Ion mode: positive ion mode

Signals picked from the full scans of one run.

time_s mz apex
958 141.964 6.7e1
958 620.615 5.3e1
960 550.537 5.5e1
961 566.570 6.6e1
961 590.571 6.0e1
961 662.665 5.6e1
961 554.574 5.5e1
961 582.598 5.3e1
962 367.293 1.1e2
962 310.314 5.0e2
962 311.322 1.2e2
963 606.602 6.6e1
963 620.622 5.9e1
963 648.646 5.8e1
963 632.614 5.2e1
964 550.541 5.6e1
965 568.588 5.7e1
966 608.617 6.4e1
966 604.593 5.8e1
967 620.614 6.9e1
967 618.596 5.5e1
969 139.991 5.4e1
970 608.622 5.6e1
970 554.570 5.4e1
970 592.591 7.1e1
970 634.636 5.7e1
971 336.333 1.9e2
972 552.558 7.4e1
972 566.581 5.8e1
972 624.645 5.3e1
972 606.596 6.8e1
972 636.655 5.8e1
972 622.633 5.7e1
975 580.588 8.0e1
975 592.584 6.0e1
976 642.220 1.8e2
976 656.232 7.3e1
976 634.631 6.0e1
976 618.600 5.1e1
976 633.160 4.3e2
976 628.204 2.8e2
976 649.132 1.1e2
978 338.347 5.9e1
978 604.584 5.6e1
979 582.600 5.6e1
980 590.573 5.4e1
982 620.623 5.2e1
982 576.555 5.2e1
983 606.597 7.0e1
983 592.582 7.0e1
984 594.601 5.6e1
986 618.604 5.5e1
987 101.073 1.4e2
988 604.586 5.6e1
988 566.575 6.3e1
989 580.582 6.7e1
989 622.636 5.4e1
989 634.632 6.1e1
991 626.206 7.6e1
991 610.193 3.4e2
991 611.193 2.5e2
991 624.211 1.7e2
991 578.566 5.6e1
993 625.208 1.0e2
993 608.626 5.5e1
993 634.633 5.2e1
997 564.546 5.2e1
998 620.621 5.0e1
1000 566.570 5.9e1
1000 604.584 5.1e1
1000 413.269 8.8e2
1000 391.289 6.0e2
1000 803.551 2.2e2
1000 429.252 7.6e1
1000 415.285 5.6e1
1000 167.040 5.3e1
1001 149.028 1.7e2
1002 393.303 2.6e2
1002 394.314 7.2e1
1003 580.581 5.3e1
1004 594.607 5.7e1
1006 564.550 5.1e1
1007 582.599 5.0e1
1008 578.565 5.2e1
1010 541.134 6.7e1
1010 536.174 3.7e2
1010 550.186 6.7e1
1011 537.172 1.9e2
1011 536.169 3.5e2
1011 576.547 5.1e1
1012 622.632 5.1e1
1013 594.598 6.8e1
1015 144.985 5.2e1
1016 594.607 5.5e1
1019 707.183 8.6e1
1019 709.180 5.4e1
1019 702.222 9.3e1
1020 675.683 5.5e2
1020 338.869 2.4e2
1020 340.360 1.9e2
1021 321.321 2.5e2
1021 250.183 2.3e2
1021 228.201 1.4e2
1021 406.334 1.2e2
1021 312.334 1.1e2
1021 954.624 2.2e2
1022 959.580 5.7e2
1022 608.619 6.8e1
1022 564.553 5.6e1
1022 893.502 9.0e1
1022 594.597 8.2e1
1022 620.616 7.2e1
1022 650.668 6.0e1
1023 933.526 1.2e2
1023 580.587 8.1e1
1023 618.601 6.8e1
1023 590.565 6.2e1
1023 632.613 6.0e1
1023 568.580 5.6e1
1023 664.674 5.3e1
1023 616.582 5.2e1
1024 566.572 7.1e1
1024 538.543 5.3e1
1024 182.196 5.5e1
1025 853.469 5.9e1
1025 592.589 7.6e1
1025 568.588 5.9e1
1025 648.640 5.9e1
1026 630.590 6.2e1
1026 524.525 5.2e1
1027 581.593 5.4e1
1027 582.605 5.3e1
1028 648.652 6.8e1
1028 596.620 6.2e1
1028 568.578 5.4e1
1028 634.627 6.9e1
1029 736.550 6.3e1
1029 708.520 5.8e2
1029 694.504 4.3e2
1029 663.462 3.8e2
1029 680.493 1.1e2
1029 636.647 5.8e1
1030 750.532 7.8e2
1030 764.540 6.3e2
1030 685.444 5.7e2
1030 763.526 5.2e2
1030 747.533 1.1e2
1030 742.502 9.5e1
1030 701.414 6.8e1
1030 747.542 1.0e2
1030 665.480 5.8e1
1031 742.514 8.3e1
1031 620.617 8.5e1
1032 576.553 6.9e1
1032 662.658 6.7e1
1032 536.520 5.6e1
1032 566.565 6.6e1
1033 526.535 5.1e1
1033 579.568 5.1e1
1033 608.613 8.3e1
1033 638.653 6.4e1
1033 646.634 6.1e1
1034 596.616 6.6e1
1035 616.578 5.3e1
1035 678.687 5.3e1
1035 540.545 5.2e1
1035 554.571 5.0e1
1036 578.569 7.7e1
1036 538.535 6.2e1
1036 650.658 5.9e1
1036 662.646 5.0e1
1036 606.602 8.1e1
1036 630.602 5.0e1
1037 636.648 6.8e1
1037 662.667 6.3e1
1037 562.538 6.3e1
1037 602.565 5.7e1
1037 590.569 5.4e1
1037 576.546 6.0e1
1038 650.664 6.2e1
1038 565.555 5.6e1
1038 605.580 5.5e1
1038 582.605 5.5e1
1039 750.527 8.9e1
1039 552.553 6.7e1
1039 550.537 5.6e1
1039 591.566 5.2e1
1040 594.602 8.2e1
1040 646.631 5.7e1
1041 604.580 7.4e1
1041 650.656 6.7e1
1041 590.564 6.5e1
1041 634.622 7.3e1
1042 632.615 6.8e1
1043 592.584 7.6e1
1043 606.595 7.6e1
1043 582.601 6.1e1
1043 182.195 5.4e1
1044 644.611 5.1e1
1044 580.582 7.3e1
